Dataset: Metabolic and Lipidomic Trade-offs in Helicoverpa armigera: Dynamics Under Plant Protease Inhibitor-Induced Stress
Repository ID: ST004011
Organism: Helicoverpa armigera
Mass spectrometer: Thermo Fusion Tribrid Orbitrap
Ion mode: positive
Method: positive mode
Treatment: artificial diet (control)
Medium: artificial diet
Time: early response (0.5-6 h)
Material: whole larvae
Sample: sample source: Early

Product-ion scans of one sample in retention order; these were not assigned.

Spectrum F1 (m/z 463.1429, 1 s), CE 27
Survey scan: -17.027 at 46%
430.0863:27 360.0262:100 359.0258:32 342.0159:18 341.0171:6 167.0543:9 149.0439:9 91.0569:11

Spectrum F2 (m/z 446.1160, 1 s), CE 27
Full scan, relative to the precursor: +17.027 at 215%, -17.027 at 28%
360.0261:100 359.0256:31 343.9962:7 342.0166:15 226.0415:6 225.0416:8 167.0543:18 150.0432:5 149.0439:17 91.0569:27

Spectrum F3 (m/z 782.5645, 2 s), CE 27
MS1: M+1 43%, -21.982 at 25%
184.0720:100

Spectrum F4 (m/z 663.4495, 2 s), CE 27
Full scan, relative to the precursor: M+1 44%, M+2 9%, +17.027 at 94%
607.3866:29 551.3251:65 495.2622:100 439.2006:17 407.8569:6 302.8720:6 116.9579:5 102.9454:5 91.8856:6

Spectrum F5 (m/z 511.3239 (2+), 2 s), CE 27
979.0276:19 406.4942:16 199.1238:19 177.1107:52 173.5001:88 155.0983:16 133.0850:80 101.0825:16 89.0592:100 87.0435:16

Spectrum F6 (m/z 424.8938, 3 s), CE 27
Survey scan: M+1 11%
321.3158:5 288.9199:25 220.9331:100 103.9751:4 90.9762:44

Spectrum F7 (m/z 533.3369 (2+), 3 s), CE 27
686.8942:15 419.2212:16 405.6603:16 221.1363:27 199.1238:32 177.1108:40 173.4971:69 133.0851:100 102.0669:28 89.0592:84

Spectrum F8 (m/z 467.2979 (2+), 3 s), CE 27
492.2326:14 408.3935:14 251.9367:15 177.1113:39 173.5018:74 133.0851:100 124.0800:21 106.0098:14 89.0593:100 80.0540:15

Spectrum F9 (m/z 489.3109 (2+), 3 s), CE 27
418.7350:14 226.9502:79 216.9212:71 199.1247:17 177.1105:37 173.5001:76 158.9627:24 133.0850:100 124.0797:26 89.0592:76

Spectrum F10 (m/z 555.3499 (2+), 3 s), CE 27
423.4760:14 350.8895:14 234.5098:12 221.1368:25 199.1241:21 177.1106:25 173.4992:100 133.0851:70 89.0592:56 80.0538:13

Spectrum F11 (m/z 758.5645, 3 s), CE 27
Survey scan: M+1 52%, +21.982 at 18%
314.3577:4 184.0719:100

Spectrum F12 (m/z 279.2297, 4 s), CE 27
149.0223:100 148.8589:6 148.8506:10 148.8403:12 148.8308:6 107.0847:4 95.0849:6 80.9474:26

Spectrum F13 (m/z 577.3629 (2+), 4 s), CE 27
221.1369:43 177.1109:63 173.5039:39 148.8496:44 148.8431:70 148.8365:46 148.8304:34 133.0850:100 89.0590:86 87.0435:23

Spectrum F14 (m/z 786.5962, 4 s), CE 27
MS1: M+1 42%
405.8716:4 321.0726:4 195.2271:5 184.0720:100 157.1071:5

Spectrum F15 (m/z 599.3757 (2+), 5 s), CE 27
405.6240:17 405.4834:18 282.0087:17 272.0396:15 177.1109:22 173.5032:100 173.4938:30 146.8922:15 133.0848:64 89.0590:41

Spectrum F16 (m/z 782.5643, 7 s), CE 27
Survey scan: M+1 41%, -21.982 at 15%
184.0719:100

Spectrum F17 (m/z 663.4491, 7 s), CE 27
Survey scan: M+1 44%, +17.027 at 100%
663.4499:8 618.6268:6 614.0712:6 607.3878:28 551.3253:75 495.2622:100 469.7001:5 439.2006:10 408.4103:7 121.1096:6

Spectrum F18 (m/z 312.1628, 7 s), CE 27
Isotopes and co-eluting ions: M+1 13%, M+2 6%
285.2374:27 239.1468:62 210.1199:37 186.9100:28 133.0849:89 90.9762:43 89.0590:100

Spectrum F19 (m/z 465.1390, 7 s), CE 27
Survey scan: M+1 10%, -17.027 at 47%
432.0854:40 362.0234:100 361.0235:55 360.0265:31 344.0132:18 328.8317:16 149.0438:14 148.8528:14 148.8439:31 148.8342:15

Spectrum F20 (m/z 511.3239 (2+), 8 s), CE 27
780.0209:20 736.3289:17 405.7671:18 221.1367:34 199.1242:34 177.1105:42 173.5025:74 133.0849:100 89.8031:18 89.0591:100

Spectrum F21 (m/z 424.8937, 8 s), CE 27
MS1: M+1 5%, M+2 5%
369.2878:5 348.6832:6 288.9198:29 220.9330:100 200.1416:5 166.0120:5 113.8458:4 90.9761:47 89.0592:6

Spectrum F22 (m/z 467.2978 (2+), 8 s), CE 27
831.0888:17 384.7545:17 199.1237:20 177.1109:47 173.5037:75 173.4945:28 155.0985:18 133.0850:100 124.0795:23 89.0592:73

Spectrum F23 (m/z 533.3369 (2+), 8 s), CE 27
598.2370:23 396.8181:25 221.1357:22 177.1106:71 173.5054:44 173.4963:52 155.0978:28 133.0848:100 124.0798:22 89.0593:89

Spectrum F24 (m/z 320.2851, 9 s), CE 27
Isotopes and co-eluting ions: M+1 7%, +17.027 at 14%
148.8747:36 148.8672:43 148.8573:72 148.8465:84 148.8371:100 148.8285:38 104.0779:38 103.0746:50 101.0589:85 83.0389:34

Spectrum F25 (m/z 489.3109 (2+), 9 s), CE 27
226.9505:96 216.9210:97 199.1242:42 177.1110:51 173.5045:43 173.4958:22 158.9634:42 133.0849:100 90.9763:23 89.0592:93

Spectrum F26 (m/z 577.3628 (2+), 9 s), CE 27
557.6707:17 406.1254:18 301.1500:17 199.1240:19 177.1107:26 173.5008:100 155.0975:17 133.0849:46 91.1982:17 89.0590:43

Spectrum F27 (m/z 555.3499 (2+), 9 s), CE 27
954.9183:19 642.3789:24 413.1953:22 362.2144:19 221.1370:22 177.1112:45 173.5048:42 173.4962:42 133.0851:100 89.0593:79

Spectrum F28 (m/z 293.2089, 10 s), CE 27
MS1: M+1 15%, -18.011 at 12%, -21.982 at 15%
293.2088:100 264.2717:5 164.9200:8 149.0219:14 148.8578:9 148.8472:10 148.8380:13 148.8285:9 101.0588:17 90.9760:5

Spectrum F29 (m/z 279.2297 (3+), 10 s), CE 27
279.2293:10 261.2202:5 173.5040:13 173.4949:6 164.9195:5 149.0223:100 109.1004:6 95.0847:8 90.9760:7 80.9475:25

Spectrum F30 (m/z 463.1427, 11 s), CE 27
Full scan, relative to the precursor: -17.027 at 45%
430.0858:28 360.0259:100 359.0256:34 342.0157:16 341.0161:5 167.0542:8 149.0438:9 91.0568:11

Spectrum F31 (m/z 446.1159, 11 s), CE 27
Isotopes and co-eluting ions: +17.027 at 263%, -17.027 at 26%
360.0260:100 359.0256:36 342.0152:20 325.9851:6 225.0420:6 167.0544:16 149.0443:13 92.0566:7 91.0568:24 89.0594:6

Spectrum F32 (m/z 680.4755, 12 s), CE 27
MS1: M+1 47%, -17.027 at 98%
663.4503:41 643.5907:7 607.9574:7 607.3867:83 551.3245:100 495.2625:59 181.1306:6 106.9086:5

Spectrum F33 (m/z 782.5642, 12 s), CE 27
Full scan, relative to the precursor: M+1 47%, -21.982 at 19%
184.0719:100

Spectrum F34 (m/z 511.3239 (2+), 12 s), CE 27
370.9713:16 306.8932:19 199.1237:17 177.1104:44 173.5043:57 173.4951:34 146.0928:16 133.0849:100 124.0795:25 89.0591:81

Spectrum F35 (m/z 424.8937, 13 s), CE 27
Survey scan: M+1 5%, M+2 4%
342.2197:5 315.9879:5 288.9196:34 241.9592:5 220.9328:100 133.0848:5 90.9761:47 79.9733:4

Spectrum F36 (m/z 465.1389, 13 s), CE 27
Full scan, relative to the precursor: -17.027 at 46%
432.0846:27 362.0237:100 361.0229:37 360.0262:20 344.0129:13 328.8319:12 167.0544:12 148.8504:12 148.8413:18 91.0567:11

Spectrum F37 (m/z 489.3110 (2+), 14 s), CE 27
226.9499:75 221.1365:22 216.9215:76 199.1239:17 177.1105:49 173.5015:100 158.9626:33 133.0851:98 102.0668:24 89.0592:85

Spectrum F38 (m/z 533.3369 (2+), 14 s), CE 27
613.0269:20 223.6110:18 221.1371:21 199.1238:18 177.1106:49 173.5027:74 133.0852:100 89.3807:20 89.0592:78 80.0538:18

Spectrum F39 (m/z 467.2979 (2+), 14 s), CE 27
872.8647:17 621.5149:19 598.4138:19 177.1107:44 173.4988:44 133.0850:100 102.0667:33 90.9760:18 89.0592:85 80.9474:22

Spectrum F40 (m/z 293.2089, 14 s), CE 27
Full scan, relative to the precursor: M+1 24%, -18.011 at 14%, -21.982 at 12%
293.2088:100 277.1071:4 149.0222:13 138.0977:5 101.0590:12 81.0694:5

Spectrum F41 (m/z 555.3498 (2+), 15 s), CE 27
808.3685:20 512.4911:19 406.5860:24 273.9981:19 199.1236:24 177.1110:40 173.5014:96 160.0870:19 133.0848:100 89.0591:48

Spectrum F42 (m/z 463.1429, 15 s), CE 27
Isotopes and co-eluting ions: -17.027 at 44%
430.0863:27 360.0262:100 359.0258:32 342.0157:18 341.0153:5 167.0544:10 149.0439:9 91.0569:12

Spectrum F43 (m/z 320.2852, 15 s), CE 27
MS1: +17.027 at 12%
219.1837:32 212.0972:27 111.1043:27 103.0747:53 101.0590:100 85.1006:46

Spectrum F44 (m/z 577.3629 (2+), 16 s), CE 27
376.2151:23 177.1105:34 173.4981:77 148.8617:27 148.8526:38 148.8440:69 148.8333:39 148.8230:23 133.0850:100 89.0591:83

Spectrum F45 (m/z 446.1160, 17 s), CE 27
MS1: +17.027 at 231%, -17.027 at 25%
360.0261:100 359.0256:36 342.0158:14 341.0157:7 325.9838:6 324.9843:5 167.0542:17 149.0437:13 91.0569:26

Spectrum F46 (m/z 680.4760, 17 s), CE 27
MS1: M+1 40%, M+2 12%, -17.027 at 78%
663.4499:29 648.9711:6 607.4397:7 607.3871:87 551.3246:100 527.1964:6 495.2621:62 495.0277:6 142.8850:6 87.9594:7

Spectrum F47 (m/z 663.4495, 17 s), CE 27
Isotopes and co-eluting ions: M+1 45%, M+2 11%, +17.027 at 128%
628.7465:6 607.3889:29 551.3243:73 524.4202:7 495.2625:100 439.2011:18 405.4631:6 405.4307:7 273.0987:6 140.9772:6

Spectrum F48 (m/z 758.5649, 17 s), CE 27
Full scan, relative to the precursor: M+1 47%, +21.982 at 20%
671.1904:7 415.4705:6 299.0591:9 288.3397:5 287.3143:6 184.0721:100 95.9568:5 86.1053:6 79.0338:5 75.0728:5

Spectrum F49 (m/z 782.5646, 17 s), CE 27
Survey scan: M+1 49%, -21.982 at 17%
184.0720:100 166.8096:4 148.8607:7 148.8512:9 148.8412:11 148.8316:7 148.8218:7 86.0959:6

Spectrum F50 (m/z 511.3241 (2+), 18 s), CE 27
1021.0711:20 405.4290:20 221.1371:20 177.1106:48 173.5014:100 155.0978:19 133.0850:96 102.0667:19 89.0593:91 87.0434:19

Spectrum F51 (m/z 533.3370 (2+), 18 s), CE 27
683.0193:18 646.4503:20 502.8230:19 216.4371:19 177.1106:58 173.4993:100 162.8826:22 133.0851:94 102.0667:28 89.0592:91

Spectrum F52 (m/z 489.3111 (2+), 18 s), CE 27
788.4124:21 399.4591:18 226.9500:91 216.9213:85 177.1112:32 173.5046:33 173.4954:42 158.9628:29 133.0850:100 89.0592:83

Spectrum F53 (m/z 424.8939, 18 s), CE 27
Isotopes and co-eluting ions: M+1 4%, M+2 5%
405.9238:5 288.9196:23 270.1883:4 266.9774:4 233.8190:4 220.9330:100 122.8372:4 95.0053:4 90.9761:45 80.0437:4

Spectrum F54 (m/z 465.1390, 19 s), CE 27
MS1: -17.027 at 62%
432.0830:32 362.0233:100 361.0223:41 360.0252:22 344.0141:16 343.0134:10 328.8317:11 148.8471:18 148.8377:13 91.0567:14

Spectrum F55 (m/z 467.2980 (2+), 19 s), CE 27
810.2847:15 651.1218:16 376.8052:15 262.5743:15 199.1238:21 177.1109:34 173.5003:40 133.0851:100 102.0667:23 89.0592:70

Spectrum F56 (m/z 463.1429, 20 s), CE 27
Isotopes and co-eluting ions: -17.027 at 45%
430.0860:27 360.0260:100 359.0257:37 342.0156:18 341.0153:7 167.0542:8 150.0427:4 149.0438:10 91.0569:12

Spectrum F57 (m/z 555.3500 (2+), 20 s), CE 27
942.0574:21 834.6874:17 442.5099:17 408.3900:22 360.4977:19 177.1105:52 173.5002:61 133.0850:100 89.0592:83 87.0435:20

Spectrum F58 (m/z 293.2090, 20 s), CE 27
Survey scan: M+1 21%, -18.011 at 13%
293.2089:100 228.8452:5 204.2456:5 178.0870:5 164.9193:10 149.0226:11 135.1161:5 101.0592:13 90.9761:6 79.9253:4

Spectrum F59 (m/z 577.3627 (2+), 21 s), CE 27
177.1105:69 173.4994:98 148.8691:30 148.8589:54 148.8508:69 148.8402:84 148.8303:42 148.8212:35 133.0849:100 89.0591:86

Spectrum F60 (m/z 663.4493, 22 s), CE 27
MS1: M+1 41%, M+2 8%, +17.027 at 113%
607.3865:37 585.1323:7 551.3250:86 495.2624:100 439.2015:14 419.1995:7 185.0572:6 184.0682:6 162.8107:6 91.0633:6
